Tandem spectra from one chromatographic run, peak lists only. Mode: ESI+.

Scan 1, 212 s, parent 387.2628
M/Z,rel. int.
84.0065,12
86.0571,21
87.0047,12
109.0672,11
110.0384,14
117.0380,13
120.0490,22
130.0515,11
151.8526,11
156.0538,13
156.1136,12
158.0848,12
165.0267,14
172.0734,12
178.0978,27
184.0506,12
203.0844,11
205.1105,100
206.1087,16
207.0934,19
209.1413,13
263.0927,12

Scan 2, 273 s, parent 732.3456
M/Z,rel. int.
86.0568,27
120.0472,18
136.0513,22
184.0498,100
199.1569,16
211.1185,20
224.8634,16
233.0711,16
234.1062,16
260.1452,22
269.0944,29
275.0673,20
309.1398,20
343.1906,19
344.1635,18
425.2014,18
512.2275,21
550.2919,18
656.3636,16
659.3161,17
660.3158,28
722.3604,17

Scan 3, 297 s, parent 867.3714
M/Z,rel. int.
453.1603,100
454.1631,35
455.1619,10

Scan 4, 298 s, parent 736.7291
M/Z,rel. int.
102.0204,11
146.0656,7
161.0647,14
170.9458,6
184.0494,100
185.0560,11
199.1090,7
201.0664,7
219.1313,6
233.1606,12
249.1445,11
318.2792,7
325.3072,7
387.1826,10
415.2088,9
419.2095,7
437.1857,82
438.1875,20
454.2938,6
455.0526,7
733.5576,6
734.5636,27

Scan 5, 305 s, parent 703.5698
M/Z,rel. int.
136.0490,9
166.0270,7
172.9954,5
184.0507,100
185.0512,6
185.1393,6
202.0605,5
204.0433,6
229.1409,5
233.1729,6
242.1284,5
288.1309,5
339.2728,12
341.2009,5
344.9864,5
348.2435,6
369.1990,5
398.0468,5
423.1974,6
436.9006,6
437.1835,18
457.2268,7

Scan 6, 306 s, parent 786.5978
M/Z,rel. int.
95.0478,6
115.0566,6
128.0278,8
168.0391,7
184.0498,100
185.0529,9
195.0620,7
216.8741,6
313.1093,6
316.2929,6
359.1683,6
371.1536,7
437.1865,19
438.1888,8
524.3728,6
602.5455,6
603.1947,6
603.5300,12
605.5569,15
653.2911,6
784.5835,6
786.6024,18

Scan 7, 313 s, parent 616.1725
M/Z,rel. int.
138.0247,12
248.0795,11
301.1621,11
306.1826,15
310.0527,12
313.2570,11
328.6925,11
337.2653,15
338.2877,11
339.1248,20
340.1367,11
413.1036,11
467.2301,12
493.1497,11
498.2707,11
540.2602,11
555.1476,15
557.1589,68
557.9991,10
558.1600,26
614.1715,12
616.1765,100

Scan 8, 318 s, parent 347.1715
M/Z,rel. int.
98.9787,8
115.0544,8
145.0335,8
147.0930,9
152.0168,6
165.0931,8
173.0999,9
175.0437,7
176.0579,7
199.1427,6
225.0631,6
231.1949,8
248.0889,7
248.1327,6
256.2149,6
259.0804,7
263.1023,7
265.7014,7
291.1059,22
292.1022,6
310.2802,7
347.1724,100

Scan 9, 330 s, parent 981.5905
M/Z,rel. int.
104.0711,23
184.0909,11
417.2350,8
439.3036,9
460.2681,7
485.2556,13
486.2650,7
496.3342,19
497.3373,13
502.2812,39
503.2899,18
504.3075,9
504.3435,16
519.3098,10
522.3580,16
523.3445,17
544.3304,100
545.3377,34
546.2771,31
546.3402,11
547.2745,11
547.3583,8

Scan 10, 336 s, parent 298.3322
M/Z,rel. int.
91.0178,7
92.9116,7
105.0376,7
118.8888,7
119.0601,4
128.0301,4
128.1379,6
133.0619,6
142.9149,4
157.1561,7
158.1631,12
161.0711,6
184.1256,4
184.1781,10
186.1977,37
195.9625,5
203.2033,5
214.0983,7
254.2612,5
256.1286,4
258.2617,4
298.3319,100

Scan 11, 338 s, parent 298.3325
M/Z,rel. int.
85.0586,10
93.9516,8
131.0557,8
153.8091,10
155.1114,8
156.1508,5
158.1617,14
161.0308,3
164.9679,5
165.0624,7
172.0578,10
173.0580,6
178.0288,5
184.1794,13
186.1994,27
187.1996,7
224.0441,8
234.1090,9
239.0652,9
243.0944,8
252.1732,8
298.3329,100

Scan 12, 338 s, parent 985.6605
M/Z,rel. int.
104.0714,8
157.0714,8
184.0438,8
249.2393,8
292.2794,9
378.4039,8
446.3039,10
464.3009,14
464.3657,7
465.3053,9
502.2727,8
508.3724,14
513.2785,8
522.3499,100
523.3534,51
524.3508,9
531.3525,8
544.3280,17
545.3155,9
571.3341,8
600.1757,7
783.5395,8

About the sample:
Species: Homo sapiens
Mass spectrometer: maXis
Material: sputum
Method: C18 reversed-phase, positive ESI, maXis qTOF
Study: Cross Sectional CF Sputum Samples
MassIVE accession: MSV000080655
